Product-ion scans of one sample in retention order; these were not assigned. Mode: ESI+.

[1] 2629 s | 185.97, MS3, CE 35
(157.967, 100.0)

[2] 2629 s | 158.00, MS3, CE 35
(73.731, 4.4)
(85.978, 100.0)
(90.016, 4.1)
(101.798, 61.7)
(116.031, 1.3)

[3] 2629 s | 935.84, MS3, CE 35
(422.451, 8.2)
(644.126, 10.1)
(720.658, 7.6)
(757.912, 6.5)
(762.732, 12.4)
(813.911, 8.0)
(823.412, 13.6)
(842.172, 11.0)
(857.798, 10.4)
(865.062, 6.0)
(870.853, 15.4)
(871.762, 28.2)
(878.957, 8.3)
(879.725, 8.7)
(909.982, 10.1)
(912.281, 5.8)
(913.311, 28.2)
(914.998, 7.5)
(918.388, 100.0)
(919.241, 19.2)
(922.002, 32.2)
(926.920, 45.8)

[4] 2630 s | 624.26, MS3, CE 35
(223.799, 6.3)
(270.112, 5.9)
(451.455, 8.0)
(460.157, 26.4)
(497.499, 7.0)
(501.389, 9.8)
(509.534, 84.3)
(510.181, 13.1)
(524.422, 8.6)
(564.519, 27.6)
(565.978, 100.0)
(566.674, 18.5)
(575.324, 11.8)
(576.229, 10.7)
(585.543, 9.8)
(586.240, 9.4)
(601.149, 5.7)
(607.176, 7.6)
(609.493, 11.5)
(612.471, 8.2)
(613.181, 28.9)
(614.814, 45.3)

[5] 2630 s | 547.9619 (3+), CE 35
(267.191, 8.1)
(268.260, 1.0)
(295.082, 13.5)
(296.224, 1.9)
(349.173, 1.1)
(394.142, 3.8)
(465.250, 2.1)
(589.423, 12.4)
(590.075, 8.2)
(625.150, 33.2)
(626.042, 2.6)
(674.432, 100.0)
(675.101, 63.9)
(748.227, 8.1)

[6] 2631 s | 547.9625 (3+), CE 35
(267.203, 6.2)
(295.106, 6.6)
(394.113, 1.9)
(465.175, 2.1)
(535.118, 2.1)
(535.904, 1.8)
(589.609, 11.9)
(625.134, 21.1)
(674.608, 100.0)
(675.512, 1.8)
(748.169, 5.7)

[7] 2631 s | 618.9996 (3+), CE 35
(267.124, 3.2)
(295.020, 9.8)
(296.172, 2.0)
(349.292, 1.0)
(394.152, 6.4)
(395.199, 1.3)
(437.245, 3.4)
(465.110, 9.0)
(466.237, 1.7)
(573.803, 1.0)
(630.197, 1.1)
(695.994, 38.3)
(696.596, 32.4)
(731.679, 37.1)
(732.549, 5.0)
(772.551, 2.0)
(781.322, 100.0)
(854.521, 1.5)
(1801.782, 1.7)

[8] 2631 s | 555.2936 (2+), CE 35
(245.106, 21.5)
(326.193, 2.7)
(392.226, 1.5)
(451.417, 1.1)
(481.881, 6.9)
(489.280, 17.2)
(522.412, 8.9)
(546.426, 1.4)
(621.437, 35.6)
(622.431, 3.2)
(718.661, 1.1)
(865.540, 100.0)
(866.603, 11.1)

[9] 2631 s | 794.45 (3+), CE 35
(878.142, 22.1)
(1025.755, 81.4)
(1076.002, 18.8)
(1907.437, 39.5)
(1921.020, 27.2)
(1928.632, 86.5)
(1948.312, 15.4)
(1953.961, 42.0)
(1955.581, 81.4)
(1961.011, 19.6)
(1963.571, 40.7)
(1965.465, 20.3)
(1966.157, 28.5)
(1968.845, 24.7)
(1975.004, 37.2)
(1976.147, 36.7)
(1980.142, 100.0)
(1981.989, 37.9)
(1990.323, 15.8)
(1992.098, 36.3)
(1998.013, 18.7)
(1999.024, 17.0)

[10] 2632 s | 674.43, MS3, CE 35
(217.153, 1.1)
(245.094, 1.1)
(415.340, 1.1)
(467.523, 3.6)
(580.534, 1.2)
(589.579, 100.0)
(590.363, 2.3)
(625.192, 4.7)

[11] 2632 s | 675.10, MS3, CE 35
(244.947, 1.2)
(467.563, 2.3)
(580.542, 1.3)
(589.672, 100.0)
(591.135, 1.4)
(625.172, 4.5)

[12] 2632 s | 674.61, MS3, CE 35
(467.547, 3.8)
(580.388, 1.1)
(589.596, 100.0)
(590.556, 2.4)
(608.543, 2.0)
(625.238, 6.6)

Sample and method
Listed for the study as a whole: food metagenome, blank sample
Instrument: LTQ-FT (Thermo Fisher Scientific)
Sample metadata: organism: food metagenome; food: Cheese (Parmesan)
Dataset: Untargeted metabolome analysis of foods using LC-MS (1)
